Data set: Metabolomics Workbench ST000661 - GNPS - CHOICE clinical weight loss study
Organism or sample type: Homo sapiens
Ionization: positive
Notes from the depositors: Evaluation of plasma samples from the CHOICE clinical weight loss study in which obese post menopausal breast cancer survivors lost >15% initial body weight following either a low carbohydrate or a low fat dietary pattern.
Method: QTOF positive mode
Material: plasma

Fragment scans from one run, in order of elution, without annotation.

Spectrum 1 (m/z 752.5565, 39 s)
376.2599; I=100
377.2629; I=98

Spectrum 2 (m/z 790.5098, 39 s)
414.2153; I=100
415.2191; I=98

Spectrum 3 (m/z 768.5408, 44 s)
376.2599; I=100
393.2858; I=54
768.5363; I=17
751.5081; I=9

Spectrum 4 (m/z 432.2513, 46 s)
387.1910; I=100
331.1346; I=89
432.2480; I=66
390.9686; I=39
238.0865; I=24
237.0830; I=21
119.0869; I=17
391.1687; I=17
415.2026; I=16
275.0637; I=16
195.0386; I=13
231.0928; I=13
331.0464; I=11
214.9550; I=9

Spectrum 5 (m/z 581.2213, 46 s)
195.0355; I=100
581.2262; I=66
116.9680; I=16

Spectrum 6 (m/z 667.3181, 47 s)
667.3102; I=100
376.2562; I=40
376.2783; I=21
605.1961; I=8
275.0367; I=8
524.9678; I=8
195.0335; I=7
371.0543; I=5
275.0491; I=3
158.9715; I=2

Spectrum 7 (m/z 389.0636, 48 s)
195.0357; I=100
116.9682; I=36
371.0561; I=20
389.0668; I=6
134.9785; I=5

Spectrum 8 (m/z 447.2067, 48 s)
447.2064; I=100
353.1892; I=20
391.1407; I=16
429.0157; I=15
387.1995; I=14
297.1260; I=13
165.0316; I=11
368.9919; I=8
325.0069; I=6
281.0161; I=4
405.9457; I=4
391.1059; I=3
308.9702; I=3
331.1521; I=3

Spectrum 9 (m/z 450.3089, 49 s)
450.3054; I=100
409.1775; I=88
432.2513; I=9
433.1507; I=8
432.8894; I=6
377.0827; I=6
394.0956; I=5
331.1252; I=4

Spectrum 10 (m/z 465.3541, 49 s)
448.2091; I=100
405.2237; I=11
195.0356; I=9
354.1941; I=8
298.1379; I=7
392.1484; I=6
404.9823; I=5
447.3470; I=5
411.3351; I=5

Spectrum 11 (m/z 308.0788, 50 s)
160.9730; I=100
277.0355; I=83
308.0757; I=27
129.0710; I=12
128.0620; I=5

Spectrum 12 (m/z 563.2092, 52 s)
195.0366; I=100
563.2076; I=47
116.9674; I=17
371.0652; I=8

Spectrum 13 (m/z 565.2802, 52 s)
565.2810; I=100
371.0564; I=86
195.0353; I=29
329.0064; I=16
509.2167; I=15
311.0002; I=7
59.0652; I=6
353.0451; I=5
116.9699; I=4

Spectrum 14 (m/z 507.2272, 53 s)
451.1663; I=100
331.1295; I=44
195.0348; I=23
405.9520; I=22
433.1579; I=22
395.1045; I=19
433.1424; I=6
405.9392; I=5
335.2601; I=5
507.2207; I=5

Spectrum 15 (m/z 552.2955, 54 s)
451.1627; I=100
395.1027; I=24
331.1320; I=15
387.1918; I=14
496.2202; I=11
433.1522; I=11
377.0930; I=10

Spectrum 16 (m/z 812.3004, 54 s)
812.3050; I=100
275.0365; I=29
306.0792; I=22
756.2268; I=8
306.0973; I=7
618.1765; I=6
756.2661; I=4
751.9662; I=4
618.0097; I=4
752.1519; I=2
617.9948; I=2
308.0800; I=1
158.9768; I=1

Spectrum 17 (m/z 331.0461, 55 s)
331.0445; I=100
287.0562; I=52
269.0443; I=48
225.0544; I=22
207.0519; I=12
251.0313; I=10
210.9746; I=9
124.0079; I=7
273.0212; I=7
207.0425; I=6
128.0020; I=5
120.0122; I=5
91.0590; I=4
225.0738; I=3

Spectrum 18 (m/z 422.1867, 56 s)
405.1621; I=100
349.0953; I=95
293.0363; I=32
422.1810; I=30
175.0137; I=17
227.0470; I=14

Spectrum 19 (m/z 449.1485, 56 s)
393.0916; I=100
337.0251; I=58
449.1487; I=41
431.0087; I=10
175.0161; I=7
368.9842; I=6
151.0124; I=6
83.0533; I=5

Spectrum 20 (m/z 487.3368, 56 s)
427.0128; I=100
487.3354; I=56
324.9042; I=26
217.0165; I=11

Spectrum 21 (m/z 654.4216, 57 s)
654.4197; I=100
461.3556; I=69
165.0910; I=52
443.3547; I=52
598.1991; I=26
291.2670; I=19
425.3368; I=17
594.2990; I=10
619.3814; I=8

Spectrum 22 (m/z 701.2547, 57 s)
701.2544; I=100
195.0350; I=65
645.1957; I=11
116.9692; I=7
451.1654; I=6

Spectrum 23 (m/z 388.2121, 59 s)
371.1989; I=100
315.1378; I=95
175.0129; I=64
195.0387; I=32
187.0201; I=17
163.0743; I=8
194.0952; I=4

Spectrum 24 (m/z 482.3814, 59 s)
195.0361; I=100
447.3457; I=40
182.0569; I=26
426.1303; I=25
116.9653; I=23
465.3600; I=21
429.3369; I=19
411.3319; I=12
269.2319; I=12
381.1422; I=7

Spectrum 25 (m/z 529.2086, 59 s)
473.1429; I=100
529.2110; I=32
409.1764; I=26
473.1785; I=9
335.2166; I=4

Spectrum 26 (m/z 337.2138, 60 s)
337.2112; I=100
216.9482; I=31
277.1859; I=15
195.0377; I=9
154.9310; I=3

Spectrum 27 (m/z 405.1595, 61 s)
349.0999; I=100
405.1608; I=65
195.0358; I=40
293.0332; I=36
175.0166; I=24
116.9688; I=8
83.0569; I=4

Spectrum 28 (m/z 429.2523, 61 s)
429.2481; I=100
371.0609; I=36
195.0347; I=12
368.9977; I=6
59.0627; I=5
234.9929; I=5
329.0223; I=3
235.0654; I=2
235.0827; I=2
235.1584; I=2
193.0511; I=2
116.9682; I=2

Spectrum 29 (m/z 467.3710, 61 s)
467.3717; I=100
449.3648; I=74
389.3436; I=66
407.1583; I=34
431.3636; I=32
407.1852; I=31
450.1500; I=25
295.0263; I=22
273.2626; I=21
394.0911; I=20
449.1415; I=16
239.0671; I=16
390.0222; I=15
413.3768; I=10

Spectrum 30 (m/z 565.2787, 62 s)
371.0535; I=100
195.0356; I=29
329.0052; I=12
116.9678; I=7
565.2823; I=6
310.9984; I=4

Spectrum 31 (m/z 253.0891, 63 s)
195.0361; I=100
116.9683; I=83
59.0636; I=36
253.0890; I=10
114.9526; I=6
134.9788; I=6
152.9901; I=4

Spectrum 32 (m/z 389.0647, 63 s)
195.0358; I=100
116.9679; I=39
371.0559; I=18
134.9772; I=5

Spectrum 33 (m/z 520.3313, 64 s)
503.2343; I=100
520.3288; I=65
447.1716; I=13
184.0737; I=8
186.0779; I=6
502.3270; I=5
217.0956; I=4

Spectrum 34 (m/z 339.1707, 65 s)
256.9669; I=100
283.1079; I=88
227.0444; I=68
129.0738; I=36
158.9961; I=29
128.0625; I=20
98.9743; I=17
219.0189; I=8
57.0783; I=6

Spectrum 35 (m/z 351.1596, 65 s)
193.0659; I=100
277.0832; I=89
233.0626; I=34
259.0850; I=34
221.0906; I=16
234.0713; I=12
115.0604; I=11
231.0714; I=8
203.0838; I=6
310.0345; I=5

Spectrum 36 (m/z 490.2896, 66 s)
490.2854; I=100
431.2199; I=33
431.2303; I=25
195.0580; I=11
478.3284; I=7
430.0161; I=3
104.1055; I=3

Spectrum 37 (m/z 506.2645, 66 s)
506.2664; I=100
447.1876; I=59
450.1553; I=5

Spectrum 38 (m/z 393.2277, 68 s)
376.2586; I=100
149.0243; I=28
293.1817; I=16
302.1938; I=8
375.2836; I=6
195.0285; I=4
167.0374; I=4

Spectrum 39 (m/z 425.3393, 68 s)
425.3424; I=100
389.3399; I=45
165.0893; I=45
383.9768; I=19
195.0398; I=18
273.2076; I=16
265.1458; I=12
390.3119; I=5
389.3650; I=5
381.1309; I=5
369.2754; I=5

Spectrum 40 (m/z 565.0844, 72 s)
371.0543; I=100
195.0350; I=26
329.0040; I=18
310.9978; I=6
565.0872; I=5
116.9679; I=5
268.9506; I=5

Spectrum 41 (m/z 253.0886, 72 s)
195.0362; I=100
116.9685; I=65
59.0633; I=48
253.0908; I=9
134.9790; I=5
88.9386; I=5

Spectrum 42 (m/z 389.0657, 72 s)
195.0360; I=100
116.9678; I=42
371.0547; I=17

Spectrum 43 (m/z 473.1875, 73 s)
195.0344; I=100
116.9657; I=23
348.9596; I=15
390.9583; I=12
390.9820; I=8

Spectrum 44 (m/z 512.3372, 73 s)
512.3401; I=100
184.0730; I=27
468.3539; I=13
494.3252; I=8
166.0652; I=4
104.1077; I=2

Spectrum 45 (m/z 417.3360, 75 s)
417.3327; I=100
381.3109; I=18
399.3270; I=16
177.1267; I=15
399.3543; I=14
260.2908; I=7

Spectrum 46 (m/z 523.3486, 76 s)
523.3473; I=100
185.0754; I=29
184.0732; I=24
186.0759; I=14
505.3287; I=4
125.0081; I=4
195.0336; I=2

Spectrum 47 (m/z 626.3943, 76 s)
568.3376; I=100
184.0729; I=14
626.4003; I=11
550.3273; I=11
566.3021; I=7
104.1090; I=5

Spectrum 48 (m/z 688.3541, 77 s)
494.3248; I=100
688.3480; I=21
184.0730; I=15
476.3123; I=11
585.1898; I=8
520.3521; I=4

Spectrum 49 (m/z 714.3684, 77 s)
520.3401; I=100
714.3700; I=17
184.0737; I=16
502.3272; I=5

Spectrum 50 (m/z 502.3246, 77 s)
361.2771; I=100
203.1777; I=13
361.3049; I=8
269.2248; I=4

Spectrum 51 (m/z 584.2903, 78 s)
525.2224; I=100
371.0596; I=46
195.0359; I=32
372.0607; I=20
184.0729; I=16
525.2466; I=13
104.1083; I=12
297.1228; I=9
196.0387; I=7
116.9741; I=4

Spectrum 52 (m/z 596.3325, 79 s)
596.3347; I=100
184.0727; I=49
104.1091; I=4
558.2878; I=3

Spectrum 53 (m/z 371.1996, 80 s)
371.2003; I=100
195.0358; I=65
116.9681; I=32
159.0208; I=26
215.0875; I=18
310.9948; I=14
329.0067; I=13
355.0852; I=7
268.9468; I=6
266.9958; I=5
355.0636; I=4
184.8502; I=3

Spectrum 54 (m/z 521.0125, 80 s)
184.0735; I=100
502.3299; I=57
104.1086; I=14
125.0021; I=10
503.3344; I=9
86.0963; I=4

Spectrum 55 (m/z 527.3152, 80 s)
386.2776; I=100
509.2828; I=66
355.2821; I=12
468.2784; I=11
385.2803; I=9
312.2372; I=7
508.2780; I=7
131.0856; I=6
129.0638; I=5

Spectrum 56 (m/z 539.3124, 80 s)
539.3155; I=100
502.3497; I=12
455.1829; I=10
502.3360; I=8
104.1085; I=7
319.1931; I=5
509.7852; I=4
162.9480; I=4
104.1231; I=3
319.2095; I=2
286.9425; I=2
136.9337; I=2
124.9970; I=1
374.9708; I=1

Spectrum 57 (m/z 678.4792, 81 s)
678.4775; I=100
661.4501; I=15
618.3055; I=14
291.2358; I=7
177.1147; I=5
184.0741; I=5
676.3320; I=5
483.3367; I=4
133.0856; I=3
221.1368; I=3
273.2170; I=3
484.3280; I=3
89.0610; I=2
618.2435; I=2

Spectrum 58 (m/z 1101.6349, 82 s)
1101.6323; I=100
582.2961; I=12
558.2962; I=11
542.3236; I=2
523.2228; I=2
499.2248; I=1
566.3275; I=1
1098.1331; I=1
1042.5614; I=1
1085.6271; I=1
543.3326; I=1

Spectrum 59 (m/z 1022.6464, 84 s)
520.3405; I=100
521.3439; I=95
545.3459; I=20
544.3389; I=15
502.3311; I=9
542.3238; I=6
184.0722; I=4

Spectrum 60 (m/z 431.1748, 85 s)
431.1753; I=100
237.0829; I=30
195.0357; I=25
375.1134; I=20
223.0520; I=9
116.9679; I=8
279.1145; I=7
335.1777; I=6
319.0518; I=6
243.0189; I=5
271.2071; I=4
215.1463; I=3
134.9822; I=3
147.1158; I=3
